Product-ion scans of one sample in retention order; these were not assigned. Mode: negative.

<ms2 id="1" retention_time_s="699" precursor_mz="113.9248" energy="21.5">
<Mz>69.998 68.994 113.925 101.029 88.069 76.883</Mz>
<intensity>100 99 72 8 8 8</intensity>
</ms2>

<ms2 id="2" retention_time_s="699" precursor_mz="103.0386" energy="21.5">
<Mz>57.033 103.038 59.049</Mz>
<intensity>100 44 35</intensity>
</ms2>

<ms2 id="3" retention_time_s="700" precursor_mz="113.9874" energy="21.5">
<Mz>68.994 69.998 70.880 113.987 70.070</Mz>
<intensity>100 79 17 16 8</intensity>
</ms2>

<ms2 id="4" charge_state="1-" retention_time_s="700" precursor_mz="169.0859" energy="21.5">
<Mz>125.096 169.086 97.270 97.264 71.048 81.212 89.269 66.314 55.159</Mz>
<intensity>100 36 17 13 10 9 9 8 8</intensity>
</ms2>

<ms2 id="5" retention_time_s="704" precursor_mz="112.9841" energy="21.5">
<Mz>68.994 112.984</Mz>
<intensity>100 10</intensity>
</ms2>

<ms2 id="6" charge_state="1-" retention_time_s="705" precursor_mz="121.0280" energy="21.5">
<Mz>121.028 70.791 70.795 94.028 91.651 63.521</Mz>
<intensity>100 11 7 5 3 3</intensity>
</ms2>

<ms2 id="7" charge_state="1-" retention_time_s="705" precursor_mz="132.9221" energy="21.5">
<Mz>115.919 132.922 116.920 100.932</Mz>
<intensity>100 19 5 5</intensity>
</ms2>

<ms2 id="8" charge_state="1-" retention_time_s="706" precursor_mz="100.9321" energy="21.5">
<Mz>100.932 57.049</Mz>
<intensity>100 2</intensity>
</ms2>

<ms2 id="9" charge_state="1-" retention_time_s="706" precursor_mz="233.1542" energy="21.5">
<Mz>233.154 188.941 177.030 195.046 83.049 56.986 53.068 55.014</Mz>
<intensity>100 4 2 2 2 2 2 2</intensity>
</ms2>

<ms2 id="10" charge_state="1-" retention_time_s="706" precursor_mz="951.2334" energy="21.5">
<Mz>165.040 91.021 223.028 239.059 297.049 442.899 321.904 313.077 223.008 459.539 311.294 316.260 333.076 70.100</Mz>
<intensity>100 98 35 33 13 9 8 8 8 8 7 7 6 6</intensity>
</ms2>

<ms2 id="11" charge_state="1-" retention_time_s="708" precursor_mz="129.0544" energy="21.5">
<Mz>70.919 85.028 121.980</Mz>
<intensity>100 19 15</intensity>
</ms2>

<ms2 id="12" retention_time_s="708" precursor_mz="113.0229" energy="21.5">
<Mz>68.994</Mz>
<intensity>100</intensity>
</ms2>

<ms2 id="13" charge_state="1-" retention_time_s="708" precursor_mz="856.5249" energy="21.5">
<Mz>158.974 115.919 100.932 265.081 354.892 582.134</Mz>
<intensity>100 38 18 2 2 2</intensity>
</ms2>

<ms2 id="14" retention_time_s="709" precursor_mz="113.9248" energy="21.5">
<Mz>68.994 69.998 113.925 97.930</Mz>
<intensity>100 77 63 7</intensity>
</ms2>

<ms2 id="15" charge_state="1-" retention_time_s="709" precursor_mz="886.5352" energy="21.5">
<Mz>158.974 115.919 100.932 247.897 786.410 159.047</Mz>
<intensity>100 41 16 2 2 2</intensity>
</ms2>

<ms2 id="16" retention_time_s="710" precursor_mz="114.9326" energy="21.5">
<Mz>114.933 99.924 68.994 97.930 51.011</Mz>
<intensity>100 72 64 16 9</intensity>
</ms2>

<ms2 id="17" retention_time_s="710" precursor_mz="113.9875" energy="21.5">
<Mz>68.994 69.998 70.877 113.988 54.988</Mz>
<intensity>100 86 27 21 5</intensity>
</ms2>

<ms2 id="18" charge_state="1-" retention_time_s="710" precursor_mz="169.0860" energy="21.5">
<Mz>125.096 169.086 71.049 162.922 123.081</Mz>
<intensity>100 40 11 8 8</intensity>
</ms2>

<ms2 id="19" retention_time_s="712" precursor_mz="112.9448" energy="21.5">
<Mz>68.994</Mz>
<intensity>100</intensity>
</ms2>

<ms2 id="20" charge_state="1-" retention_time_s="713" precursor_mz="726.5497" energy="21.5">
<Mz>726.552 546.489 89.023 119.034 101.023 564.499 59.012 71.012 113.023 179.055 143.034 161.044 131.034 271.229 296.259 149.044 564.581 421.371 320.261 160.957 202.995 149.109</Mz>
<intensity>100 58 47 34 26 26 25 18 16 15 7 6 4 4 3 3 3 2 2 1 1 1</intensity>
</ms2>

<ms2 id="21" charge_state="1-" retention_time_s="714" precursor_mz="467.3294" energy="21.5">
<Mz>467.329 423.339 51.926 324.149 234.015 58.989 244.057</Mz>
<intensity>100 13 5 4 3 3 3</intensity>
</ms2>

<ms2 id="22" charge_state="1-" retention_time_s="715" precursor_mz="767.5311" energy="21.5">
<Mz>767.535 279.232 281.248 277.217 282.252 278.220 255.232 280.237 511.292 505.313 503.298 269.290 132.063 168.043 90.978 241.776</Mz>
<intensity>100 29 26 26 19 18 16 16 8 3 3 2 2 2 2 2</intensity>
</ms2>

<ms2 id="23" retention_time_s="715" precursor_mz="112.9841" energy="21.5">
<Mz>68.994 112.984</Mz>
<intensity>100 10</intensity>
</ms2>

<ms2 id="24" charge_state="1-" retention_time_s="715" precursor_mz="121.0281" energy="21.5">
<Mz>121.028 70.793 70.789 94.028 87.190 82.326 50.512</Mz>
<intensity>100 16 4 3 3 2 2</intensity>
</ms2>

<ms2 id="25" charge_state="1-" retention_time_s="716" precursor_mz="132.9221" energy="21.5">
<Mz>115.919 132.922 100.932 116.919</Mz>
<intensity>100 19 5 5</intensity>
</ms2>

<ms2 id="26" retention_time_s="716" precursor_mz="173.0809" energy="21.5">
<Mz>173.081 111.080 59.012 116.927</Mz>
<intensity>100 57 13 9</intensity>
</ms2>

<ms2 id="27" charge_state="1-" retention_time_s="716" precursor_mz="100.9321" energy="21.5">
<Mz>100.932 91.963</Mz>
<intensity>100 2</intensity>
</ms2>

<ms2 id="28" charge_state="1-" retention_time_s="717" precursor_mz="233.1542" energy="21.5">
<Mz>233.154 70.183 70.178 101.707 72.409 110.131 119.368 77.059 153.424 169.411 126.559 93.584 52.517 57.262</Mz>
<intensity>100 9 4 2 2 2 2 1 1 1 1 1 1 1</intensity>
</ms2>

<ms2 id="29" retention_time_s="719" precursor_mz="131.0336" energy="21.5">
<Mz>113.925 99.924 87.044 131.033</Mz>
<intensity>100 67 47 27</intensity>
</ms2>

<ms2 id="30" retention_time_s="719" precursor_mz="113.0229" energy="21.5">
<Mz>68.994</Mz>
<intensity>100</intensity>
</ms2>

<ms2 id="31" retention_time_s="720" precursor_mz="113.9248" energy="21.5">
<Mz>68.994 113.925 69.997 59.049 72.090</Mz>
<intensity>100 96 77 6 5</intensity>
</ms2>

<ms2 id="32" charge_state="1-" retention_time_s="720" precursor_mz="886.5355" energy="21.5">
<Mz>158.974 115.919 100.932 419.287 674.797 801.713 69.087</Mz>
<intensity>100 42 15 5 5 4 4</intensity>
</ms2>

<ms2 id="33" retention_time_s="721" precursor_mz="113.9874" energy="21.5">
<Mz>69.998 68.994 113.988 70.880</Mz>
<intensity>100 94 16 14</intensity>
</ms2>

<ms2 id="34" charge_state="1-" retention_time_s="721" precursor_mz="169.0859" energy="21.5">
<Mz>125.096 169.086 125.059 72.981 100.894</Mz>
<intensity>100 31 7 7 6</intensity>
</ms2>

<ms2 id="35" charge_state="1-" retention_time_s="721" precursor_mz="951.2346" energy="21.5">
<Mz>165.040 91.021 239.059 223.028 297.046 313.078 490.806 526.107 112.072 274.210 175.022 127.042</Mz>
<intensity>100 69 36 34 13 7 5 5 5 4 4 4</intensity>
</ms2>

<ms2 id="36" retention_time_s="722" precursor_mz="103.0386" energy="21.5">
<Mz>57.033 103.039 59.049 55.018 60.009</Mz>
<intensity>100 37 35 16 16</intensity>
</ms2>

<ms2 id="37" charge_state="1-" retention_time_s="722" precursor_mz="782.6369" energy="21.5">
<Mz>722.616 429.388 243.950</Mz>
<intensity>100 2 2</intensity>
</ms2>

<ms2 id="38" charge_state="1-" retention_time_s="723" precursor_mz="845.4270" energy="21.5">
<Mz>845.427 827.419 93.939 236.925 98.875 787.250 223.780 91.938</Mz>
<intensity>100 13 5 4 3 3 3 3</intensity>
</ms2>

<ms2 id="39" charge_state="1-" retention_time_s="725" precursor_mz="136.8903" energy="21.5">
<Mz>136.890 93.033 66.051</Mz>
<intensity>100 13 4</intensity>
</ms2>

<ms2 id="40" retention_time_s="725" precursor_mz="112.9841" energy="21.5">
<Mz>68.994 112.984</Mz>
<intensity>100 11</intensity>
</ms2>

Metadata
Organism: Solanum lycopersicum
Instrument: Thermo Q Exactive Plus Orbitrap
Material: roots
Treatment: hypoxia (48 h waterlogging)
Strain: Moneymaker
Extract: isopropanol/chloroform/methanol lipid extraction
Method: C30 reversed phase, negative mode
This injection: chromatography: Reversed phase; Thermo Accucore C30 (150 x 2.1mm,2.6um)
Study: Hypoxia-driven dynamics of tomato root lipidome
